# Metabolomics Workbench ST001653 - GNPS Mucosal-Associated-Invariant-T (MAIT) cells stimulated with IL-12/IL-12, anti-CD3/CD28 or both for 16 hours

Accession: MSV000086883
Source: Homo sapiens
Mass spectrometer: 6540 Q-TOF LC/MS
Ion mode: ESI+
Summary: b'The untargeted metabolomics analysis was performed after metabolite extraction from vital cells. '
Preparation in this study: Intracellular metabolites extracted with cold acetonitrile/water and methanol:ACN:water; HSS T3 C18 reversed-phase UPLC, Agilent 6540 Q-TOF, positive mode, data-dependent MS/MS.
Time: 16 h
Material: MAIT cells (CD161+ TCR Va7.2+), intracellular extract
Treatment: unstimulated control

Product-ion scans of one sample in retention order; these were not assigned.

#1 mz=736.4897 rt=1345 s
| m/z | rel. int. |
|---|---|
| 67.0152 | 44 |
| 89.0600 | 100 |
| 131.1076 | 47 |
| 191.1248 | 32 |
| 266.1426 | 38 |
| 346.2171 | 40 |
| 437.2803 | 36 |
| 720.4509 | 77 |
| 720.9489 | 72 |
| 736.4860 | 52 |

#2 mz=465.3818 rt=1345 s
| m/z | rel. int. |
|---|---|
| 80.9473 | 21 |
| 90.9776 | 37 |
| 95.0880 | 20 |
| 100.1132 | 25 |
| 262.9223 | 11 |
| 297.8575 | 25 |
| 301.1756 | 18 |
| 399.1731 | 14 |
| 436.3074 | 14 |
| 465.3846 | 100 |

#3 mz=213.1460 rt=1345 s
| m/z | rel. int. |
|---|---|
| 62.9370 | 5 |
| 81.0690 | 58 |
| 84.9588 | 100 |
| 84.9868 | 9 |
| 84.9988 | 8 |
| 133.9294 | 88 |
| 137.9808 | 36 |
| 158.9264 | 69 |
| 159.1392 | 11 |
| 213.1474 | 42 |

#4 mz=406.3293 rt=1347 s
| m/z | rel. int. |
|---|---|
| 90.9769 | 57 |
| 133.0838 | 36 |
| 170.9962 | 42 |
| 206.1503 | 34 |
| 213.0410 | 46 |
| 220.0996 | 51 |
| 284.2688 | 50 |
| 291.2142 | 53 |
| 360.3190 | 38 |
| 406.3283 | 100 |

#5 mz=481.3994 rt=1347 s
| m/z | rel. int. |
|---|---|
| 80.9475 | 3 |
| 90.9777 | 7 |
| 168.0668 | 3 |
| 216.9200 | 4 |
| 217.1170 | 5 |
| 267.0965 | 3 |
| 288.9183 | 3 |
| 356.2082 | 5 |
| 406.7921 | 4 |
| 481.3994 | 100 |

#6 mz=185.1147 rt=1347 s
| m/z | rel. int. |
|---|---|
| 84.9585 | 18 |
| 98.9617 | 100 |
| 99.9684 | 42 |
| 100.9565 | 16 |
| 101.9657 | 37 |
| 109.0396 | 14 |
| 126.9672 | 26 |
| 128.1419 | 17 |
| 130.1571 | 33 |
| 145.9533 | 19 |

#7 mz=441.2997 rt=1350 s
| m/z | rel. int. |
|---|---|
| 80.9475 | 12 |
| 90.9763 | 23 |
| 106.9483 | 10 |
| 140.0788 | 13 |
| 144.0762 | 13 |
| 158.9618 | 11 |
| 213.1651 | 11 |
| 220.9325 | 9 |
| 258.9884 | 9 |
| 441.2965 | 100 |

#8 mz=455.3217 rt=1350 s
| m/z | rel. int. |
|---|---|
| 71.0843 | 100 |
| 80.9460 | 37 |
| 89.0572 | 45 |
| 95.0871 | 64 |
| 103.0744 | 71 |
| 127.1099 | 65 |
| 167.0665 | 39 |
| 177.1605 | 48 |
| 219.0941 | 53 |
| 423.2010 | 60 |

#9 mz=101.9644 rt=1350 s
| m/z | rel. int. |
|---|---|
| 64.9846 | 100 |

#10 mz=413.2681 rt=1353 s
| m/z | rel. int. |
|---|---|
| 90.9756 | 87 |
| 116.0524 | 37 |
| 117.0555 | 44 |
| 119.0835 | 52 |
| 137.0611 | 36 |
| 269.1324 | 26 |
| 280.7897 | 25 |
| 301.1377 | 70 |
| 331.8151 | 27 |
| 413.2636 | 100 |

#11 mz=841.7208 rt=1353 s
| m/z | rel. int. |
|---|---|
| 109.0615 | 26 |
| 159.1030 | 13 |
| 345.8820 | 26 |
| 508.3252 | 14 |
| 547.8435 | 20 |
| 551.2819 | 13 |
| 800.4694 | 11 |
| 820.3495 | 13 |
| 839.0557 | 16 |
| 841.7266 | 100 |

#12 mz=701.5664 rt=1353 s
| m/z | rel. int. |
|---|---|
| 189.1484 | 26 |
| 679.0728 | 28 |
| 679.7703 | 52 |
| 687.4297 | 40 |
| 687.6815 | 64 |
| 687.9369 | 29 |
| 689.4224 | 25 |
| 690.6464 | 26 |
| 691.4260 | 39 |
| 701.5736 | 100 |
